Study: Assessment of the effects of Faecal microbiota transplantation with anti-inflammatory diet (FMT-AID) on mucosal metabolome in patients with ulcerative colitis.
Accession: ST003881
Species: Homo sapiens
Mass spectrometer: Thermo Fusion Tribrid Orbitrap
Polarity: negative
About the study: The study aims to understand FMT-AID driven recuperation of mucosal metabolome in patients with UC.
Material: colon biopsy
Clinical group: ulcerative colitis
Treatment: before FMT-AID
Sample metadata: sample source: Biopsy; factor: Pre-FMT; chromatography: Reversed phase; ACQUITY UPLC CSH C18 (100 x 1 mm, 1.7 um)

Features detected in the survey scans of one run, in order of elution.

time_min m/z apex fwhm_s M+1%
4.16 356.831 8.0e3 11 -
4.16 248.078 6.1e3 23 -
4.16 219.931 5.6e3 11 -
4.19 231.045 7.0e4 9 -
4.19 257.078 3.3e4 11 -
4.19 320.073 1.7e4 16 -
4.19 255.045 1.7e4 9 -
4.19 185.057 1.6e4 11 -
4.19 293.055 1.3e4 7 -
4.19 311.970 1.3e4 39 -
4.19 375.878 1.1e4 12 -
4.19 174.002 1.1e4 14 -
4.19 240.903 7.4e3 9 -
4.21 571.131 8.9e4 9 -
4.21 549.108 4.8e4 18 -
4.21 123.009 3.9e4 407 -
4.21 536.211 1.6e4 16 -
4.21 465.560 1.5e4 23 -
4.21 299.054 1.2e4 61 -
4.21 238.997 1.0e4 108 -
4.21 171.947 5.8e3 11 -
4.24 214.057 6.7e4 53 -
4.24 188.056 1.9e4 23 -
4.24 813.423 1.8e4 13 -
4.24 181.037 1.4e4 9 -
4.24 208.933 1.1e4 59 -
4.24 207.004 9.7e3 29 -
4.24 125.035 9.6e3 199 -
4.24 383.241 8.6e3 16 -
4.24 161.894 7.1e3 23 -
4.27 433.123 2.8e4 9 -
4.27 216.051 1.9e4 25 -
4.27 400.111 1.9e4 28 -
4.27 205.035 1.7e4 50 -
4.27 343.011 1.3e4 45 -
4.27 251.114 1.2e4 9 -
4.27 651.311 1.2e4 11 -
4.27 328.045 9.9e3 20 -
4.27 331.163 9.2e3 18 -
4.27 296.984 7.8e3 38 -
4.27 150.980 6.3e3 16 -
4.31 279.099 4.9e4 13 -
4.31 354.106 4.5e4 27 -
4.31 124.040 2.1e4 444 -
4.31 495.185 1.8e4 20 -
4.31 299.068 1.5e4 7 -
4.31 696.260 1.1e4 14 -
4.31 115.021 1.1e4 73 -
4.31 379.990 1.1e4 16 -
4.31 187.061 9.6e3 18 -
4.31 497.569 9.5e3 16 -
4.31 175.061 8.5e3 27 -
4.31 388.184 7.3e3 11 -
4.31 91.099 6.2e3 16 -
4.33 245.114 8.3e4 11 -
4.33 138.987 2.8e4 174 -
4.33 158.046 2.4e4 39 -
4.33 217.119 2.0e4 22 -
4.33 265.004 1.4e4 13 -
4.33 267.096 1.2e4 7 -
4.33 417.101 1.1e4 23 -
4.33 360.072 1.1e4 23 -
4.33 414.200 8.5e3 13 -
4.33 753.282 7.3e3 11 -
4.33 112.983 7.1e3 23 -
4.33 422.093 7.1e3 7 -
4.36 355.000 8.6e4 14 12
4.36 306.094 3.7e4 7 -
4.36 404.982 2.8e4 14 -
4.36 616.091 2.3e4 18 -
4.36 296.066 2.2e4 9 -
4.36 351.056 2.2e4 9 -
4.36 479.190 1.6e4 16 -
4.36 318.010 1.6e4 13 -
4.36 496.056 1.4e4 7 -
4.36 214.049 1.3e4 243 -
4.36 147.045 1.3e4 11 -
4.36 162.934 1.2e4 13 -
4.36 213.125 1.1e4 22 -
4.36 472.970 1.1e4 13 -
4.36 436.022 1.0e4 9 -
4.36 100.004 9.7e3 142 -
4.36 155.035 9.2e3 327 -
4.36 298.966 9.2e3 11 -
4.36 103.920 6.3e3 32 -
4.36 221.010 6.1e3 13 -
4.39 428.068 7.6e4 9 -
4.39 362.017 6.9e4 14 -
4.39 300.047 6.3e4 14 -
4.39 593.147 5.6e4 7 32
4.39 312.003 4.1e4 14 -
4.39 310.002 3.4e4 13 -
4.39 197.059 3.2e4 62 -
4.39 430.005 3.2e4 14 -
4.39 337.044 3.0e4 46 -
4.39 431.076 2.6e4 9 -
4.39 422.987 2.6e4 16 41
4.39 542.061 2.5e4 11 -
4.39 249.049 2.4e4 13 -
4.39 238.913 2.3e4 75 -
4.39 376.982 2.3e4 16 -
4.39 368.034 2.1e4 13 -
4.39 263.997 2.0e4 9 -
4.39 246.994 1.9e4 11 -
4.39 358.977 1.9e4 14 -
4.39 313.998 1.9e4 13 -
4.39 445.120 1.7e4 7 -
4.39 351.005 1.6e4 11 -
4.39 278.052 1.4e4 11 -
4.39 270.146 1.3e4 16 -
4.39 220.007 1.2e4 7 -
4.39 481.091 1.1e4 7 -
4.39 497.992 1.0e4 11 -
4.39 433.072 9.7e3 9 -
4.39 490.975 9.3e3 13 -
4.39 173.045 9.1e3 41 -
4.39 353.020 8.7e3 9 -
4.39 244.130 8.7e3 14 -
4.39 472.078 8.4e3 7 -
4.39 137.991 8.1e3 27 -
4.39 360.956 7.9e3 9 -
4.42 437.583 7.2e4 7 36
4.42 445.580 4.2e4 11 35
4.42 300.182 3.6e4 13 -
4.42 173.009 3.4e4 43 -
4.42 609.108 2.4e4 7 -
4.42 426.069 2.1e4 13 -
4.42 655.114 2.0e4 7 -
4.42 564.279 1.4e4 13 -
4.42 368.169 1.1e4 9 -
4.42 497.102 1.1e4 25 -
4.42 184.993 1.1e4 59 -
4.42 353.005 6.4e3 11 -
4.45 112.040 3.6e4 32 -
4.45 639.119 2.1e4 7 -
4.45 296.100 1.8e4 16 -
4.45 192.014 9.4e3 18 -
4.45 126.987 8.7e3 27 -
4.45 237.916 6.9e3 14 -
4.48 139.016 9.4e4 14 -
4.48 405.036 9.0e4 9 -
4.48 422.026 5.6e4 7 -
4.48 418.013 1.9e4 7 -
4.48 414.272 1.8e4 20 -
4.48 235.073 1.4e4 11 -
4.48 114.056 1.0e4 132 -
4.51 409.137 2.4e4 14 -
4.51 248.024 2.1e4 9 -
4.51 366.131 2.0e4 7 -
4.51 633.087 1.9e4 52 -
4.51 258.006 1.8e4 27 -
4.51 555.315 1.3e4 9 -
4.51 274.996 1.2e4 16 -
4.51 470.226 1.1e4 11 -
4.51 659.147 1.1e4 9 -
4.51 199.098 8.7e3 34 -
4.51 252.904 8.5e3 45 -
4.51 237.908 8.0e3 50 -
4.51 174.961 6.8e3 7 -
4.51 168.030 6.0e3 12 -
4.51 187.889 6.0e3 27 -
4.54 184.916 3.2e4 258 -
4.54 219.078 2.6e4 12 -
4.54 302.118 2.4e4 12 -
4.54 267.109 2.4e4 12 -
4.54 165.042 2.1e4 16 -
4.54 365.884 2.1e4 147 -
4.54 301.152 1.1e4 14 -
4.54 300.157 8.1e3 13 -
4.54 286.908 7.5e3 124 -
4.54 291.865 7.4e3 50 -
4.54 118.051 5.8e3 20 -
4.54 90.908 5.4e3 20 -
4.57 131.035 8.7e4 11 -
4.57 91.013 3.8e4 23 -
4.57 304.079 3.0e4 9 -
4.57 241.083 2.8e4 11 -
4.57 277.060 2.5e4 11 -
4.57 294.085 2.4e4 7 -
4.57 553.190 1.3e4 11 -
4.57 352.115 1.2e4 20 -
4.57 369.861 1.1e4 158 -
4.57 144.103 1.1e4 7 -
4.57 233.947 9.4e3 163 -
4.57 627.123 8.6e3 48 -
4.57 426.022 8.5e3 103 -
4.57 316.040 6.7e3 14 -
4.57 187.942 5.9e3 9 -
4.60 205.072 3.2e4 414 -
4.60 371.901 2.6e4 183 -
4.60 626.243 2.5e4 11 -
4.60 265.093 1.6e4 9 -
4.60 212.998 1.3e4 89 -
4.60 359.871 9.4e3 160 -
4.60 95.025 8.6e3 176 -
4.60 237.062 7.4e3 48 -
4.63 244.029 3.0e4 21 -
4.63 673.080 2.8e4 46 -
4.63 271.076 2.2e4 11 -
4.63 320.052 1.8e4 68 -
